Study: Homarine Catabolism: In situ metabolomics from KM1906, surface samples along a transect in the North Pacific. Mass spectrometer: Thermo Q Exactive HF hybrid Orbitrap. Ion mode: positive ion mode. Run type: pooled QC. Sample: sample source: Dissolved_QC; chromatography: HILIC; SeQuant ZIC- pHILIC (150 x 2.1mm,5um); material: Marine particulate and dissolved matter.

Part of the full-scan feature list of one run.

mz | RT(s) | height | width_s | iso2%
360.852 | 725 | 1.8e4 | 12 | -
162.929 | 727 | 2.3e4 | 60 | -
60.067 | 727 | 2.2e4 | 33 | -
108.081 | 727 | 2.1e4 | 94 | -
193.008 | 729 | 2.5e4 | 40 | -
398.914 | 730 | 2.6e4 | 59 | -
381.881 | 730 | 2.4e4 | 61 | -
473.898 | 730 | 2.1e4 | 106 | -
219.098 | 730 | 1.8e4 | 11 | -
97.017 | 730 | 1.8e4 | 13 | -
395.920 | 731 | 4.1e4 | 70 | -
552.872 | 731 | 2.7e4 | 227 | -
96.958 | 731 | 2.4e4 | 46 | -
238.108 | 732 | 2.4e4 | 13 | -
206.103 | 732 | 1.8e4 | 17 | -
162.998 | 733 | 3.0e4 | 24 | -
294.970 | 734 | 3.3e4 | 12 | -
477.869 | 734 | 2.1e4 | 22 | -
271.943 | 734 | 1.8e4 | 24 | -
109.077 | 734 | 1.8e4 | 18 | -
228.998 | 735 | 7.7e4 | 14 | -
260.056 | 735 | 4.2e4 | 12 | -
184.980 | 735 | 2.6e4 | 37 | -
179.035 | 735 | 2.2e4 | 63 | -
123.081 | 735 | 2.1e4 | 47 | -
157.170 | 735 | 1.9e4 | 22 | -
355.021 | 737 | 1.9e4 | 9 | -
327.079 | 737 | 1.9e4 | 9 | -
311.057 | 738 | 4.9e4 | 10 | -
333.039 | 738 | 4.8e4 | 9 | -
242.223 | 738 | 1.8e4 | 15 | -
176.067 | 739 | 3.6e4 | 14 | -
211.096 | 740 | 1.9e4 | 15 | -
444.380 | 741 | 2.1e4 | 29 | -
195.013 | 742 | 5.9e4 | 15 | -
212.054 | 742 | 3.7e4 | 35 | -
215.164 | 742 | 1.9e4 | 36 | -
216.196 | 742 | 1.8e4 | 12 | -
521.180 | 743 | 5.2e4 | 9 | -
172.024 | 743 | 3.1e4 | 14 | -
543.162 | 743 | 2.8e4 | 9 | -
60.067 | 745 | 2.3e4 | 28 | -
105.070 | 745 | 2.3e4 | 47 | -
165.091 | 745 | 1.8e4 | 27 | -
571.152 | 746 | 7.2e4 | 11 | -
238.977 | 746 | 5.2e4 | 16 | -
284.295 | 746 | 2.5e4 | 94 | -
142.038 | 746 | 2.5e4 | 14 | -
549.170 | 747 | 6.7e4 | 11 | -
375.139 | 747 | 4.7e4 | 12 | -
89.042 | 747 | 3.6e4 | 14 | -
140.037 | 747 | 2.7e4 | 128 | -
190.057 | 747 | 2.3e4 | 12 | -
262.104 | 747 | 2.1e4 | 16 | -
527.188 | 747 | 2.0e4 | 7 | -
243.207 | 747 | 2.0e4 | 24 | -
193.159 | 747 | 1.9e4 | 19 | -
258.021 | 747 | 1.8e4 | 9 | -
361.172 | 747 | 9.0e4 | 13 | -
189.060 | 747 | 4.3e4 | 15 | -
462.124 | 747 | 2.5e4 | 14 | -
455.124 | 747 | 2.2e4 | 15 | -
294.207 | 747 | 2.1e4 | 60 | -
139.076 | 747 | 1.9e4 | 53 | -
731.303 | 748 | 8.6e4 | 9 | -
544.215 | 748 | 3.0e4 | 8 | -
370.184 | 748 | 2.7e4 | 16 | -
214.180 | 748 | 2.6e4 | 468 | -
680.481 | 748 | 2.2e4 | 48 | -
460.125 | 748 | 2.2e4 | 8 | -
208.170 | 748 | 1.9e4 | 77 | -
337.153 | 749 | 7.9e4 | 14 | -
89.072 | 749 | 3.6e4 | 24 | -
398.125 | 749 | 3.3e4 | 14 | -
730.300 | 749 | 2.5e4 | 9 | -
176.078 | 749 | 2.1e4 | 11 | -
383.154 | 749 | 2.0e4 | 5 | -
726.347 | 749 | 1.9e4 | 8 | -
151.070 | 749 | 1.9e4 | 8 | -
230.085 | 749 | 1.8e4 | 11 | -
483.111 | 750 | 8.5e4 | 13 | -
374.195 | 750 | 5.4e4 | 12 | -
588.234 | 750 | 4.1e4 | 9 | -
585.074 | 750 | 4.1e4 | 20 | -
558.136 | 750 | 2.9e4 | 18 | -
481.120 | 750 | 2.8e4 | 10 | -
495.116 | 750 | 2.2e4 | 10 | -
352.260 | 750 | 2.1e4 | 72 | -
288.290 | 750 | 2.0e4 | 67 | -
145.979 | 750 | 2.0e4 | 7 | -
392.117 | 750 | 2.0e4 | 12 | -
127.087 | 750 | 1.9e4 | 44 | -
505.092 | 750 | 1.9e4 | 9 | -
157.086 | 750 | 1.8e4 | 41 | -
563.092 | 751 | 8.6e4 | 18 | -
400.222 | 751 | 5.5e4 | 12 | -
477.105 | 751 | 3.0e4 | 11 | -
183.161 | 751 | 2.9e4 | 126 | -
434.138 | 751 | 2.3e4 | 12 | -
197.154 | 751 | 2.0e4 | 17 | -
541.110 | 752 | 3.0e4 | 14 | -
436.343 | 752 | 2.1e4 | 13 | -
371.327 | 753 | 2.2e4 | 392 | -
431.385 | 753 | 2.1e4 | 63 | -
565.087 | 754 | 3.6e4 | 16 | -
227.176 | 755 | 1.9e4 | 48 | -
183.040 | 757 | 2.1e4 | 18 | -
227.526 | 757 | 1.9e4 | 39 | -
105.045 | 758 | 2.9e4 | 4 | -
180.045 | 758 | 2.0e4 | 75 | -
456.884 | 758 | 1.8e4 | 24 | -
97.085 | 761 | 2.9e4 | 61 | -
313.984 | 762 | 1.9e4 | 12 | -
92.071 | 762 | 2.1e4 | 79 | -
157.170 | 764 | 2.0e4 | 13 | -
178.993 | 766 | 2.9e4 | 32 | -
89.071 | 768 | 3.4e4 | 8 | -
335.978 | 768 | 1.8e4 | 15 | -
181.011 | 769 | 2.7e4 | 10 | -
402.885 | 769 | 2.7e4 | 84 | -
126.970 | 769 | 2.0e4 | 76 | -
137.984 | 769 | 2.0e4 | 72 | -
162.929 | 769 | 1.9e4 | 46 | -
156.102 | 770 | 2.0e4 | 32 | -
141.074 | 771 | 2.3e4 | 27 | -
96.958 | 771 | 2.0e4 | 53 | -
132.965 | 771 | 1.8e4 | 32 | -
172.153 | 772 | 1.9e4 | 23 | -
111.069 | 773 | 4.4e4 | 46 | -
251.957 | 773 | 2.3e4 | 81 | -
89.072 | 774 | 4.3e4 | 17 | -
230.065 | 774 | 2.1e4 | 22 | -
96.056 | 775 | 5.3e4 | 11 | -
120.056 | 775 | 4.5e4 | 16 | -
97.051 | 775 | 2.9e4 | 11 | -
85.077 | 775 | 2.4e4 | 51 | -
107.061 | 775 | 2.2e4 | 12 | -
85.052 | 776 | 6.0e4 | 11 | -
70.041 | 776 | 2.5e4 | 9 | -
272.143 | 776 | 1.9e4 | 29 | -
274.910 | 776 | 1.8e4 | 41 | -
315.301 | 777 | 2.4e4 | 200 | -
300.928 | 777 | 1.9e4 | 9 | -
202.144 | 777 | 1.9e4 | 32 | -
216.095 | 778 | 4.1e4 | 102 | -
452.881 | 778 | 2.2e4 | 65 | -
526.866 | 778 | 2.0e4 | 9 | -
122.027 | 778 | 1.8e4 | 6 | -
108.045 | 778 | 1.8e4 | 7 | -
169.086 | 779 | 1.8e4 | 44 | -
165.091 | 779 | 2.6e4 | 48 | -
154.086 | 779 | 2.2e4 | 8 | -
124.040 | 779 | 2.0e4 | 26 | -
268.250 | 780 | 2.9e4 | 137 | -
205.086 | 780 | 2.4e4 | 145 | -
234.911 | 780 | 2.2e4 | 20 | -
84.045 | 781 | 1.8e4 | 22 | -
99.067 | 782 | 2.5e4 | 25 | -
181.011 | 782 | 2.4e4 | 7 | -
149.014 | 782 | 2.3e4 | 69 | -
232.912 | 783 | 8.1e4 | 61 | -
215.164 | 783 | 2.1e4 | 51 | -
63.064 | 784 | 3.3e4 | 67 | -
115.051 | 784 | 2.1e4 | 33 | -
420.333 | 785 | 2.1e4 | 9 | -
216.160 | 785 | 2.0e4 | 29 | -
224.946 | 786 | 5.0e4 | 70 | -
279.903 | 786 | 2.3e4 | 61 | -
170.154 | 786 | 2.1e4 | 6 | -
183.993 | 786 | 2.1e4 | 36 | -
304.248 | 786 | 2.0e4 | 72 | -
176.140 | 786 | 1.9e4 | 18 | -
216.979 | 787 | 9.1e4 | 84 | -
249.961 | 787 | 5.6e4 | 78 | -
220.926 | 787 | 3.0e4 | 47 | -
75.094 | 787 | 2.1e4 | 26 | -
321.914 | 787 | 1.9e4 | 37 | -
142.948 | 788 | 2.4e4 | 63 | -
173.081 | 788 | 2.2e4 | 45 | -
273.939 | 788 | 2.0e4 | 27 | -
89.071 | 789 | 3.5e4 | 15 | -
358.202 | 789 | 2.8e4 | 134 | -
105.070 | 789 | 2.1e4 | 67 | -
200.983 | 790 | 4.0e4 | 24 | -
105.045 | 790 | 3.2e4 | 37 | -
116.972 | 790 | 3.0e4 | 95 | -
680.481 | 791 | 2.2e4 | 102 | -
384.403 | 791 | 2.2e4 | 81 | -
375.938 | 792 | 2.0e4 | 42 | -
153.128 | 792 | 1.9e4 | 9 | -
536.166 | 792 | 1.9e4 | 8 | -
222.040 | 792 | 1.8e4 | 7 | -
260.151 | 793 | 2.0e4 | 48 | -
368.425 | 793 | 2.0e4 | 11 | -
194.005 | 794 | 2.7e4 | 77 | -
173.958 | 794 | 2.1e4 | 64 | -
210.930 | 795 | 1.0e5 | 85 | -
147.081 | 795 | 2.4e4 | 126 | -
184.002 | 795 | 3.6e4 | 94 | -
271.943 | 795 | 3.5e4 | 53 | -
222.965 | 795 | 1.9e4 | 19 | -
482.837 | 795 | 1.9e4 | 57 | -
222.950 | 796 | 9.5e4 | 87 | -
202.964 | 796 | 6.9e4 | 81 | -
369.865 | 796 | 2.7e4 | 65 | -
138.066 | 796 | 1.9e4 | 30 | -
349.879 | 796 | 1.8e4 | 23 | -
270.909 | 797 | 3.1e4 | 53 | -
347.883 | 798 | 5.1e4 | 62 | -
117.960 | 798 | 4.3e4 | 100 | -
422.870 | 798 | 3.8e4 | 73 | -
153.077 | 798 | 2.1e4 | 14 | -
123.081 | 798 | 1.8e4 | 31 | -
169.002 | 799 | 7.7e4 | 91 | -
167.987 | 799 | 3.3e4 | 95 | -
198.149 | 799 | 3.3e4 | 6 | -
183.018 | 799 | 3.0e4 | 64 | -
105.045 | 799 | 2.9e4 | 12 | -
196.995 | 799 | 2.5e4 | 89 | -
224.909 | 799 | 2.3e4 | 82 | -
202.922 | 799 | 1.9e4 | 53 | -
435.952 | 799 | 1.8e4 | 12 | -
367.869 | 800 | 3.2e4 | 58 | -
345.887 | 801 | 6.4e4 | 58 | -
335.977 | 801 | 2.3e4 | 56 | -
135.117 | 801 | 1.9e4 | 15 | -
158.986 | 802 | 7.3e4 | 98 | -
140.144 | 802 | 2.1e4 | 57 | -
211.097 | 802 | 2.0e4 | 31 | -
89.080 | 802 | 1.8e4 | 4 | -
164.921 | 802 | 1.8e4 | 6 | -
166.966 | 803 | 6.3e4 | 97 | -
504.885 | 803 | 3.7e4 | 65 | -
203.139 | 803 | 1.8e4 | 22 | -
109.065 | 803 | 1.8e4 | 7 | -
342.927 | 804 | 2.6e4 | 53 | -
155.129 | 804 | 2.2e4 | 14 | -
138.092 | 804 | 2.0e4 | 11 | -
101.116 | 805 | 2.0e4 | 27 | -
211.011 | 805 | 1.9e4 | 61 | -
271.227 | 805 | 1.8e4 | 8 | -
181.997 | 806 | 4.0e4 | 96 | -
143.107 | 806 | 2.1e4 | 105 | -
181.015 | 808 | 6.4e4 | 90 | -
89.072 | 808 | 4.6e4 | 89 | -
340.932 | 808 | 2.6e4 | 49 | -
366.373 | 808 | 2.1e4 | 52 | -
125.973 | 809 | 2.7e4 | 105 | -
208.021 | 810 | 2.2e4 | 81 | -
96.958 | 810 | 1.9e4 | 6 | -
183.010 | 810 | 3.2e4 | 54 | -
182.979 | 810 | 2.3e4 | 56 | -
149.117 | 810 | 2.2e4 | 22 | -
518.902 | 810 | 1.8e4 | 40 | -
313.984 | 811 | 2.9e4 | 26 | -
140.986 | 812 | 4.7e4 | 219 | -
318.939 | 812 | 4.0e4 | 51 | -
373.950 | 812 | 1.9e4 | 13 | -
268.947 | 813 | 5.6e4 | 16 | -
170.997 | 813 | 3.5e4 | 79 | -
247.968 | 814 | 2.0e4 | 13 | -
470.940 | 815 | 5.3e4 | 15 | -
324.077 | 815 | 2.9e4 | 92 | -
308.939 | 815 | 2.5e4 | 12 | -
542.915 | 815 | 2.5e4 | 14 | -
125.082 | 815 | 2.4e4 | 21 | -
286.957 | 815 | 2.3e4 | 15 | -
122.072 | 815 | 1.9e4 | 11 | -
97.040 | 816 | 6.6e4 | 30 | -
85.052 | 816 | 5.5e4 | 12 | -
96.056 | 816 | 5.2e4 | 17 | -
120.056 | 816 | 5.1e4 | 19 | -
86.097 | 816 | 3.2e4 | 10 | -
602.882 | 816 | 3.1e4 | 13 | -
309.974 | 816 | 2.4e4 | 12 | -
143.981 | 816 | 2.1e4 | 71 | -
108.045 | 816 | 2.1e4 | 14 | -
138.066 | 816 | 1.9e4 | 28 | -
83.086 | 816 | 1.8e4 | 37 | -
274.932 | 817 | 5.1e4 | 75 | -
123.056 | 817 | 5.0e4 | 23 | -
432.911 | 817 | 3.5e4 | 17 | -
524.904 | 817 | 3.2e4 | 16 | -
392.961 | 817 | 2.9e4 | 37 | -
154.986 | 817 | 2.5e4 | 95 | -
97.051 | 817 | 2.5e4 | 20 | -
288.290 | 817 | 2.3e4 | 43 | -
262.939 | 817 | 2.0e4 | 8 | -
393.958 | 817 | 1.9e4 | 36 | -
169.086 | 818 | 2.5e4 | 86 | -
73.040 | 818 | 2.3e4 | 4 | -
157.123 | 818 | 2.1e4 | 115 | -
141.139 | 818 | 1.8e4 | 79 | -
390.965 | 819 | 3.2e4 | 75 | -
536.166 | 819 | 2.3e4 | 114 | -
113.035 | 819 | 1.8e4 | 13 | -
108.081 | 820 | 2.1e4 | 236 | -
197.154 | 820 | 1.9e4 | 53 | -
139.076 | 820 | 1.9e4 | 9 | -
215.164 | 821 | 2.0e4 | 9 | -
356.280 | 821 | 1.9e4 | 23 | -
209.911 | 821 | 1.8e4 | 14 | -
188.948 | 822 | 7.9e4 | 84 | -
141.051 | 822 | 2.5e4 | 72 | -
186.185 | 822 | 2.2e4 | 19 | -
358.942 | 822 | 2.0e4 | 11 | -
294.207 | 823 | 1.9e4 | 6 | -
146.093 | 823 | 1.9e4 | 10 | -
398.913 | 824 | 2.4e4 | 93 | -
165.991 | 824 | 8.0e4 | 98 | -
473.898 | 824 | 2.3e4 | 28 | -
273.254 | 824 | 2.1e4 | 23 | -
109.077 | 824 | 1.9e4 | 14 | -
388.212 | 824 | 1.9e4 | 9 | -
89.080 | 825 | 2.4e4 | 99 | -
98.061 | 825 | 1.8e4 | 15 | -
469.939 | 826 | 5.0e4 | 71 | -
77.039 | 826 | 3.1e4 | 66 | -
210.029 | 826 | 2.6e4 | 98 | -
124.040 | 826 | 2.6e4 | 57 | -
191.968 | 826 | 2.3e4 | 75 | -
272.143 | 826 | 2.2e4 | 48 | -
196.013 | 827 | 2.8e4 | 65 | -
512.865 | 827 | 1.9e4 | 7 | -
260.151 | 828 | 2.2e4 | 40 | -
342.894 | 828 | 2.1e4 | 12 | -
344.890 | 828 | 2.1e4 | 7 | -
356.280 | 828 | 1.9e4 | 7 | -
196.941 | 829 | 3.2e4 | 14 | -
494.855 | 830 | 2.9e4 | 15 | -
72.045 | 831 | 1.9e4 | 32 | -
268.926 | 832 | 3.0e4 | 16 | -
60.067 | 832 | 2.1e4 | 30 | -
203.139 | 832 | 1.9e4 | 40 | -
135.117 | 833 | 2.0e4 | 49 | -
140.144 | 834 | 2.1e4 | 124 | -
144.077 | 834 | 2.0e4 | 53 | -
105.954 | 836 | 4.0e4 | 127 | -
456.884 | 836 | 2.9e4 | 59 | -
520.356 | 837 | 7.8e4 | 17 | -
276.898 | 837 | 3.8e4 | 11 | -
152.057 | 837 | 2.5e4 | 110 | -
204.913 | 837 | 2.0e4 | 8 | -
498.855 | 838 | 5.3e4 | 12 | -
234.134 | 838 | 2.9e4 | 63 | -
520.838 | 838 | 2.2e4 | 8 | -
451.928 | 838 | 2.0e4 | 44 | -
328.884 | 839 | 3.0e4 | 12 | -
342.900 | 839 | 3.4e4 | 11 | -
300.928 | 839 | 3.2e4 | 21 | -
180.895 | 839 | 2.5e4 | 14 | -
316.285 | 839 | 2.4e4 | 404 | -
306.852 | 839 | 2.3e4 | 6 | -
227.212 | 839 | 2.2e4 | 84 | -
197.154 | 839 | 2.2e4 | 85 | -
324.217 | 839 | 2.0e4 | 12 | -
378.906 | 840 | 5.7e4 | 15 | -
420.878 | 840 | 4.4e4 | 11 | -
144.934 | 840 | 2.4e4 | 28 | -
284.870 | 841 | 5.6e4 | 10 | -
618.805 | 841 | 3.0e4 | 7 | -
245.194 | 841 | 2.6e4 | 195 | -
129.102 | 841 | 2.3e4 | 59 | -
533.351 | 841 | 2.2e4 | 13 | -
97.017 | 841 | 2.1e4 | 30 | -
404.819 | 841 | 1.9e4 | 7 | -
431.385 | 841 | 1.8e4 | 17 | -
184.949 | 842 | 2.8e4 | 11 | -
521.359 | 842 | 2.7e4 | 20 | -
243.207 | 842 | 2.1e4 | 104 | -
224.100 | 842 | 2.0e4 | 31 | -
114.111 | 842 | 1.9e4 | 33 | -
93.070 | 842 | 1.9e4 | 51 | -
340.866 | 843 | 4.8e4 | 27 | -
195.088 | 843 | 2.7e4 | 42 | -
166.015 | 843 | 2.5e4 | 22 | -
140.107 | 843 | 2.3e4 | 41 | -
502.787 | 843 | 2.2e4 | 7 | -
382.837 | 844 | 1.0e5 | 12 | -
183.965 | 844 | 9.0e4 | 29 | -
166.050 | 844 | 2.9e4 | 46 | -
285.964 | 844 | 2.8e4 | 24 | -
453.369 | 844 | 2.5e4 | 89 | -
460.815 | 844 | 2.4e4 | 23 | -
154.086 | 844 | 2.1e4 | 65 | -
493.328 | 844 | 2.0e4 | 46 | -
497.832 | 844 | 2.0e4 | 10 | -
186.185 | 844 | 1.8e4 | 12 | -
240.906 | 845 | 6.7e4 | 22 | -
105.045 | 845 | 3.3e4 | 68 | -
113.071 | 845 | 1.9e4 | 41 | -
143.981 | 845 | 1.8e4 | 11 | -
377.882 | 846 | 3.1e4 | 22 | -
209.911 | 846 | 2.1e4 | 21 | -
105.070 | 846 | 2.1e4 | 97 | -
330.955 | 846 | 2.0e4 | 12 | -
76.076 | 847 | 3.4e4 | 30 | -
215.961 | 847 | 1.8e4 | 15 | -
158.913 | 848 | 2.5e4 | 28 | -
252.109 | 848 | 2.1e4 | 58 | -
